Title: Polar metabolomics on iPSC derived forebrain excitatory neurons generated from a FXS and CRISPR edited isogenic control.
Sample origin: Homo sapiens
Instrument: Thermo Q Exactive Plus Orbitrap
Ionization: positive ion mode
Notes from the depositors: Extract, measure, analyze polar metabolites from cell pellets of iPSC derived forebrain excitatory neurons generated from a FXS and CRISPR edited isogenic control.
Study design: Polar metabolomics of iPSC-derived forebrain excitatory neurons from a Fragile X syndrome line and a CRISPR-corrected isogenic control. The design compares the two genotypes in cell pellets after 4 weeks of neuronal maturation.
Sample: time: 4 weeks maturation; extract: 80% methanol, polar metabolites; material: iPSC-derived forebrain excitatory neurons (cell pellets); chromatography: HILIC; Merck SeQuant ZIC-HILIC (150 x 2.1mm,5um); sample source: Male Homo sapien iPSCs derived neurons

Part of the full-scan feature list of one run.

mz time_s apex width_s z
158.096 392 2.2e5 62 -
125.108 392 1.6e5 52 -
198.112 392 1.2e5 51 -
189.123 392 1.1e5 23 -
212.128 392 8.0e4 42 -
213.066 392 7.9e4 39 -
154.086 392 6.5e4 43 -
272.186 392 6.0e4 17 -
762.597 392 5.8e4 9 -
167.082 392 5.6e4 41 -
254.150 392 5.1e4 13 -
291.123 392 4.9e4 25 -
169.142 392 4.1e4 16 -
213.087 392 3.5e4 23 -
300.195 392 3.5e4 13 -
232.118 393 1.6e5 23 -
301.111 393 1.5e5 13 -
320.143 393 1.4e5 13 -
734.568 393 1.4e5 19 1
212.106 393 1.4e5 19 -
760.585 393 1.3e5 20 -
118.045 393 1.3e5 14 -
118.097 393 1.3e5 14 -
222.108 393 1.1e5 16 -
198.124 393 9.6e4 19 -
250.093 393 7.4e4 28 -
240.142 393 6.9e4 43 -
259.129 393 4.6e4 9 -
129.102 395 4.4e5 51 -
222.116 395 3.5e5 17 -
238.086 395 1.7e5 16 -
313.067 395 1.5e5 13 -
336.120 395 1.4e5 13 -
170.096 395 8.5e4 53 -
121.032 395 6.3e4 12 -
351.143 395 6.2e4 12 -
154.123 395 5.3e4 9 -
315.062 395 5.0e4 10 -
225.196 395 4.9e4 22 -
228.123 395 4.9e4 42 -
108.081 395 4.8e4 29 -
273.112 395 4.3e4 7 -
113.071 396 3.8e5 49 -
73.078 396 3.1e5 13 -
291.085 396 2.0e5 12 -
298.161 396 1.6e5 14 -
278.123 396 1.6e5 13 -
148.097 396 1.5e5 56 -
383.217 396 1.2e5 20 -
128.054 396 1.1e5 17 -
418.177 396 9.9e4 7 -
285.148 396 9.7e4 14 -
190.144 396 9.7e4 14 -
193.095 396 9.3e4 9 -
313.176 396 8.6e4 48 -
169.072 396 8.0e4 17 -
123.067 396 8.0e4 22 -
488.394 396 7.7e4 12 -
373.138 396 7.6e4 12 -
299.162 396 5.8e4 7 -
314.138 398 3.1e5 13 -
356.218 398 2.9e5 13 -
217.118 398 1.3e5 17 -
288.203 398 7.4e4 14 -
170.065 398 7.4e4 13 -
434.155 398 6.5e4 10 -
190.071 398 6.4e4 12 -
388.342 398 5.4e4 19 -
104.037 398 4.7e4 23 -
732.552 398 4.5e4 10 -
209.128 398 4.2e4 36 -
374.213 399 1.4e5 12 -
188.054 399 1.4e5 12 -
139.123 399 1.3e5 43 -
500.296 399 9.7e4 17 -
261.121 399 7.2e4 42 -
105.074 399 6.4e4 48 -
194.129 399 6.1e4 19 -
226.107 399 5.6e4 38 -
353.207 399 4.9e4 42 -
119.084 401 4.5e5 14 -
188.092 401 3.3e5 14 -
118.099 401 2.1e5 12 -
96.081 401 1.8e5 30 -
166.072 401 1.3e5 17 -
118.104 401 1.2e5 7 -
237.196 401 1.1e5 51 -
396.195 401 7.1e4 12 -
100.076 402 1.3e5 59 -
160.097 402 8.4e4 25 -
114.128 402 7.1e4 43 -
271.129 403 2.7e5 20 -
308.134 403 1.7e5 16 -
400.244 403 8.1e4 45 -
220.119 403 7.9e4 11 -
221.186 403 7.9e4 12 -
158.040 403 6.6e4 9 -
761.587 403 5.6e4 16 -
277.191 405 1.3e5 14 -
201.160 405 9.9e4 16 -
